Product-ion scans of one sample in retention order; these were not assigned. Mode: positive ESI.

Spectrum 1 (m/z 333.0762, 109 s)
149.0567|999 201.0310|280 150.0607|155 169.0014|115 168.0495|49 201.0592|46
243.0457|42

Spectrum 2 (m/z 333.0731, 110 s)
149.0560|999 150.0591|118 201.0312|118 141.0082|100 235.9970|72 169.0009|54
266.9094|53 86.0916|44 259.9967|43

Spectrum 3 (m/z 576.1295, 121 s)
415.0814|999 397.0700|483 416.0848|205 254.0329|198 236.0233|135 398.0733|76
327.1023|63 218.0101|61 210.0439|56 174.0218|50 192.0321|42

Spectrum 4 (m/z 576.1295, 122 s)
415.0813|999 397.0703|379 254.0327|178 416.0882|170 398.0764|128 327.0999|82
218.0107|74 236.0209|61 180.0635|60 210.0424|57 192.0302|56 345.1075|49
358.0676|41

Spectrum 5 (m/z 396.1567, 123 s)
217.0945|999 144.0774|361 218.0967|100 254.0338|52

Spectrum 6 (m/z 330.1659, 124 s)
149.0571|999 106.0451|298 197.1247|203 225.1233|116 328.1844|80 311.0959|68
328.0364|58 250.0200|50 211.0269|48 328.1339|48 330.1627|48 86.0899|45
88.0351|45 201.1202|45

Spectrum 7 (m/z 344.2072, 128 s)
344.2064|999 165.0859|210 163.0710|201 85.0196|188 342.2446|169 139.0818|91
164.0807|89 194.9369|89 147.0794|83 105.0491|81 269.9933|81 213.1134|75
105.0243|62 130.0786|62

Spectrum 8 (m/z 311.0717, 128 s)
180.0089|999 206.0245|659 269.0578|269 181.0123|251 162.0187|180 148.0360|156
180.0582|122 182.0450|119 229.1223|119 265.0564|119 78.0588|112 150.0543|102
264.0675|102 103.0319|99

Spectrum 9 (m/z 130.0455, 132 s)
130.0448|999 84.0384|483 85.0432|76

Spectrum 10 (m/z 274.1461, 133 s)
135.1127|999 153.1236|378 136.1162|163 93.0638|136 107.0804|126 122.0218|102
274.1484|82 109.0954|68 154.1281|66 239.1073|64 97.0587|57 257.1149|53
256.1328|50

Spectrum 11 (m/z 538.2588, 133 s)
265.1167|999 130.0458|517 337.1028|297 248.0927|223 266.1181|119 198.0989|97
287.0972|94 153.1283|63 247.1230|61 420.1523|59 380.0491|58 281.0599|56
349.9825|56 467.1029|49

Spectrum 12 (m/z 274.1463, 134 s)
135.1122|999 153.1251|346 256.1369|100 107.0810|94 93.0643|82 122.0226|74
136.1152|66 274.1493|62 239.1073|54 109.0955|48 167.0845|44

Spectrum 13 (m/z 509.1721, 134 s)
509.1724|999 300.1664|726 331.1312|407 265.1147|367 285.1428|324 286.1447|136
301.1649|83 332.1510|80 299.1553|75 130.0437|69 149.0769|66 337.0967|66
493.1367|66 265.0468|53

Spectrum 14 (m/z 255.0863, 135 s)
152.0875|999 177.0299|767 76.0329|746 166.0663|633 238.1039|577 165.0922|506
182.0444|422 210.0097|380 137.0626|366 77.0367|295 149.0905|289 130.0447|281
208.0934|281 227.1469|274

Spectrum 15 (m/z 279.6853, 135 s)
261.0880|999 191.0321|835 206.1480|686 224.0899|581 249.0719|522 275.7881|507
184.0504|462 155.0662|447 196.0504|447 262.1342|432 141.1165|418 143.0814|418
242.1546|373 179.1059|358

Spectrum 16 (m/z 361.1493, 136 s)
167.1022|999 109.0593|805 185.1135|627 163.0702|218 149.0914|155 168.1078|119
159.0354|105 141.0146|102 110.0608|96 123.0769|81 121.0608|66 148.1083|54
195.0569|52 218.0383|52

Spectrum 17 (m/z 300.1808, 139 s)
300.1802|999 223.0926|91 232.1113|80 76.0311|58 97.0574|43 241.1062|39
261.0826|39 248.1231|38 203.1079|33 191.0981|32 215.0865|32 257.0860|32
121.0551|29 213.0314|29

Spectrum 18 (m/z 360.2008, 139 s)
360.2054|999 163.0708|208 358.2016|183 183.0977|161 313.1247|129 86.0903|113
227.1276|110 239.0842|110 265.1053|107 313.1026|98 137.0942|95 185.0717|95
137.0560|91 247.1112|91

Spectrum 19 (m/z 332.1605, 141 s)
149.0552|999 150.0587|253 235.1096|160 235.0718|84 257.1280|73 330.2290|72
269.0668|54 332.1588|51 272.0787|46 330.1880|46 315.0508|44 154.0800|43
217.0232|43 120.0747|41

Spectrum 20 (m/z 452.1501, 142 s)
452.1499|999 300.1651|657 285.1418|317 331.1302|170 152.0865|136 301.1697|106
286.1439|62 299.1566|41 165.0943|31 332.1320|30

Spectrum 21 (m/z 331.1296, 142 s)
331.1308|999 149.0556|229 154.0828|50 298.1483|49 182.0612|43 283.1263|41
123.0754|38 151.0701|34 152.0843|34 316.1094|32 315.1231|31 150.0672|27
257.1240|21 85.0216|20

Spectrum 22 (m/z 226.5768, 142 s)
166.0652|999 182.0431|290 150.0875|186 122.0226|176 120.0059|148 123.0282|125
152.0849|96 181.0389|87 120.0761|78 168.0988|72 152.9889|63 151.0860|63
76.0144|55 121.0120|48

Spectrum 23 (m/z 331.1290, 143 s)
331.1290|999 149.0562|494 182.0610|50 150.0845|45 150.0596|44 168.1017|41
282.1166|39 284.1358|36 329.1729|36 123.0777|34 152.0857|32 180.0448|30
315.1064|30 253.0965|28

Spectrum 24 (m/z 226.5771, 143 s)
166.0657|999 182.0431|283 150.0871|247 181.0375|132 122.0214|116 123.0289|103
120.0761|98 152.0853|98 120.0074|89 168.0983|57 151.0824|52 104.9940|50
167.0649|48 183.0484|45

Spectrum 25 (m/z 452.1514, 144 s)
452.1506|999 300.1649|535 285.1418|262 331.1309|187 152.0867|82 301.1719|74
299.1580|58 286.1461|45 332.1295|30 136.0718|26 165.0946|26 302.1427|25
149.0803|24 257.1466|23

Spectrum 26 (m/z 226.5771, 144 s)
166.0645|999 150.0872|386 182.0427|285 122.0210|177 152.0852|176 168.0983|157
120.0067|152 123.0291|149 152.9874|126 120.0768|118 76.0155|106 88.0308|100
181.0400|95 153.9945|93

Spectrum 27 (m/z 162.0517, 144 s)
162.0516|999 118.0579|295 144.0375|133 129.0320|130 152.9921|93 105.0292|74
119.0722|71 139.0475|50

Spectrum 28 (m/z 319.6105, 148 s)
300.1659|999 285.1392|869 130.0442|529 210.0080|443 286.1479|393 301.1663|340
84.0372|325 145.0584|299 152.0826|254 149.0820|242 265.1052|242 264.0284|228
247.0952|186 243.1221|174

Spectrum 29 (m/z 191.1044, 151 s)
191.1050|999 173.0903|193 147.0257|161 131.0805|155 175.0936|134 133.0309|126
178.1268|108 137.0576|102 145.0982|102 175.1108|102 83.0424|96 163.1047|93
187.9953|79 111.0759|70

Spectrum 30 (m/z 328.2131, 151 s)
328.2112|999 167.1069|126 326.1983|107 157.0466|104 149.0960|93 251.1259|81
85.0225|70 267.1241|66 241.0862|53 147.1181|51 249.0632|51 136.0677|49
268.1202|49 275.2040|47

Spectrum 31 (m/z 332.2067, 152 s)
332.2061|999 149.0561|228 171.0981|71 189.1082|67 273.1312|56 255.1219|45
85.0218|29 227.1209|24 125.0919|21 150.0551|16 190.1143|15 330.2283|14
172.1044|14 144.0984|11

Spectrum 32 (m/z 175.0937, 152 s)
157.0828|999 175.0929|947 111.0750|505 99.0723|270 139.0681|157 129.0859|152
76.0326|116 166.0564|88 136.9254|83 104.0023|80 156.9572|77 167.0429|69
113.0537|66 128.9973|66

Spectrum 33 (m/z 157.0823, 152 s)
83.0791|999 111.0761|448 139.0741|162 87.0726|146 129.0858|95 106.9850|72
125.0001|67 132.0089|65 85.0615|62 82.0676|48 114.0305|46 103.0487|43

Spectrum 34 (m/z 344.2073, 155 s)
344.2103|999 163.0737|734 183.0998|348 144.0951|248 342.2012|210 169.1197|165
147.1096|148 165.1208|145 165.0923|141 201.1082|141 239.1245|134 282.1162|134
137.0902|131 268.1292|127

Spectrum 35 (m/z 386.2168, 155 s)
386.2200|999 211.0943|173 384.1473|153 384.1728|138 171.0742|103 215.0692|97
113.1251|94 121.0626|94 281.1292|94 141.0578|85 360.1971|85 369.2270|82
191.1136|79 254.0654|79

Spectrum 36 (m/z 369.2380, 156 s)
369.2398|999 169.1307|152 100.0708|78 367.1750|47 367.1376|30 149.0892|26
269.1426|24 170.1306|21 234.0968|18 279.1745|17 116.0559|16 157.1181|16
207.1376|16 115.0794|15

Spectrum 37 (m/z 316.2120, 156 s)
149.0562|999 316.2125|989 155.1033|185 127.1069|121 85.0193|114 150.0581|105
314.1962|104 257.1406|88 225.1104|57 137.0924|53 207.1394|51 243.1415|44
152.0871|43 263.1560|43

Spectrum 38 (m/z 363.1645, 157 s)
169.1191|999 170.1207|305 162.0224|302 151.1123|171 274.1100|156 164.0759|139
126.0200|114 143.0641|112 316.1116|107 345.1274|107 187.1265|102 256.0927|102
326.1075|99 177.0875|89

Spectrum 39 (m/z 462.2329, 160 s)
462.2364|999 286.2018|203 267.1221|102 251.1244|58 249.1146|54 227.1279|50
253.1417|50 287.1988|50 228.1242|49 236.0980|43 283.1248|41 415.0984|41
268.1224|40 348.0867|40

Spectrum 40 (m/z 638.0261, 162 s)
638.0257|999 575.1935|422 333.1465|325 331.1273|223 300.1694|218 303.1577|205
576.1850|201 313.1497|172 632.0167|162 232.0935|158 331.1597|147 632.3671|129
543.3497|128 214.0791|126

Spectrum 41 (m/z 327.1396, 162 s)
327.1391|999 325.1729|224 149.0893|148 221.0739|145 325.1196|145 249.1209|142
289.1750|142 123.0770|110 81.0632|107 167.0989|107 162.0714|105 235.9241|96
240.1418|96 262.1486|96

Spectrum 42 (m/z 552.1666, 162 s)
552.1652|999 300.1620|801 285.1392|593 337.1010|250 301.1653|209 152.0882|189
281.1416|174 295.1510|152 365.1298|137 201.1272|115 277.1424|106 337.1329|87
549.2273|80 337.1601|76

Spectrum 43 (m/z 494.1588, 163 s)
300.1641|999 494.1595|775 285.1452|533 152.0879|206 301.1959|178 149.0827|170
283.1184|134 301.1685|134 165.0961|129 245.0883|118 317.1349|118 182.0533|108
298.2131|100 319.1541|100

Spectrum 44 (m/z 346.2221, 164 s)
346.2258|999 344.2433|831 198.0563|623 151.0972|501 203.1248|182 168.0970|170
85.0222|160 287.1498|154 282.1645|135 267.1531|133 180.0456|125 328.1728|123
136.0719|119 269.1401|105

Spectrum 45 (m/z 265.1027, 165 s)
265.1047|999 254.0884|137 223.0976|73 249.1135|58 165.0511|54 205.0825|53
166.0534|47 261.0876|40 122.0705|36 211.1346|36 207.0965|34 180.0669|33
85.0591|32 202.0928|32

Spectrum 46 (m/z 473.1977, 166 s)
473.2018|999 297.1664|800 298.1666|237 295.1518|175 315.1455|168 471.1815|152
296.1537|129 256.1116|106 299.1268|101 294.1777|93 161.1371|88 259.8066|85
279.1590|85 305.1211|85

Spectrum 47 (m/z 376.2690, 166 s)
376.2703|999 149.0552|117 374.2562|93 331.1891|89 95.0805|39 221.1395|28
349.1976|28 145.1004|28 161.1268|25 191.1047|25 257.1294|24 137.0898|23
151.1409|23 185.1019|23

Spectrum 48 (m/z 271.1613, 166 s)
130.0459|999 147.0728|637 271.1595|437 125.0909|372 101.0642|179 129.0620|179
142.1182|176 211.1308|151 97.0944|145 237.1104|121 84.0366|118 98.0992|115
226.1805|92 234.1195|85

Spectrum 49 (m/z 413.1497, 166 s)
274.1189|999 122.0219|629 283.1259|620 237.1089|316 292.1299|310 253.1156|262
413.1468|199 285.1444|176 239.1604|171 217.1586|154 345.1203|148 235.0814|145
346.2390|122 219.1395|114

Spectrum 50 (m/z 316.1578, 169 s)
149.0559|999 135.1125|552 136.1147|111 105.0290|84 130.0464|75 314.1933|71
263.1624|69 164.0342|67 150.0615|63 122.0221|59 243.1383|59 85.0257|56
175.0916|56 93.0632|45

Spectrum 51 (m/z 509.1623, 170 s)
300.1663|999 509.1617|736 285.1431|569 301.1660|244 286.1418|190 152.0871|145
136.0730|137 265.1038|130 193.0835|118 161.1322|111 334.1975|86 319.1172|80
352.1117|74 315.2114|73

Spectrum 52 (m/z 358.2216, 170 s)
358.2223|999 253.1405|686 356.2439|574 163.0752|249 356.2088|246 254.1499|146
205.1209|137 271.1425|134 247.1660|118 352.1063|118 185.0796|112 135.1114|100
210.1206|100 247.0862|100

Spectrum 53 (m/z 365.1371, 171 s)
365.1394|999 150.0848|241 152.0842|181 184.0939|168 168.0996|139 182.0437|122
309.2256|111 166.0771|95 252.2007|92 214.0544|84 153.1190|82 183.0236|80
183.0870|80 151.1072|78

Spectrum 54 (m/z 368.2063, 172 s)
368.2092|999 223.0605|190 179.1008|162 275.1250|138 139.0344|132 366.1425|130
85.0237|107 352.2165|67 349.1884|57 366.1958|55 210.1221|52 192.1015|50
216.0684|49 221.1583|47

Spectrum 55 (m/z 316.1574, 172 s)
135.1114|999 149.0556|897 130.0442|331 316.1573|269 164.0331|161 122.0213|146
107.0788|137 153.1242|137 136.1145|110 133.0983|57 169.1033|53 93.0653|51
105.0239|49 279.1599|42

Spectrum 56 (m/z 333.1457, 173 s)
333.1450|999 182.0605|311 152.0851|155 149.0567|130 150.0878|117 300.1645|86
331.2314|51 183.0645|41 120.0756|41 151.0944|37 168.0997|36 301.1682|20
299.1589|19 85.0219|19

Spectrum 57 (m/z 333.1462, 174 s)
333.1456|999 182.0598|330 149.0555|136 150.0885|119 152.0865|99 300.1636|76
151.0944|42 183.0644|39 120.0766|37 168.0985|27 136.0734|27 301.1657|26
166.0289|24 184.0579|19

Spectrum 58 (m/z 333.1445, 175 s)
333.1456|999 149.0558|317 182.0619|277 150.0890|129 152.0851|107 300.1676|83
331.2219|52 313.2165|48 273.1082|44 150.0582|38 183.0637|37 135.1109|36
168.0999|35 301.1720|35

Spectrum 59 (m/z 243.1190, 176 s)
243.1179|999 209.1139|263 227.1273|113 199.1244|105 181.1250|104 223.1048|96
170.0522|64 234.0647|64 135.1176|60 145.1150|60 177.0054|54 199.0600|54
109.0964|49 119.0805|49

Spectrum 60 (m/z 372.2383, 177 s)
372.2386|999 133.0967|39 370.2264|35 277.1423|29 147.1162|25 179.1383|25
193.1207|24 123.1133|21 85.0206|21 109.0969|17 171.1328|17 370.1875|17
135.1105|16 335.1818|16

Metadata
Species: Homo sapiens
Acquired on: maXis
Material: urine
Clinical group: healthy
Dataset: DrugMetabolism
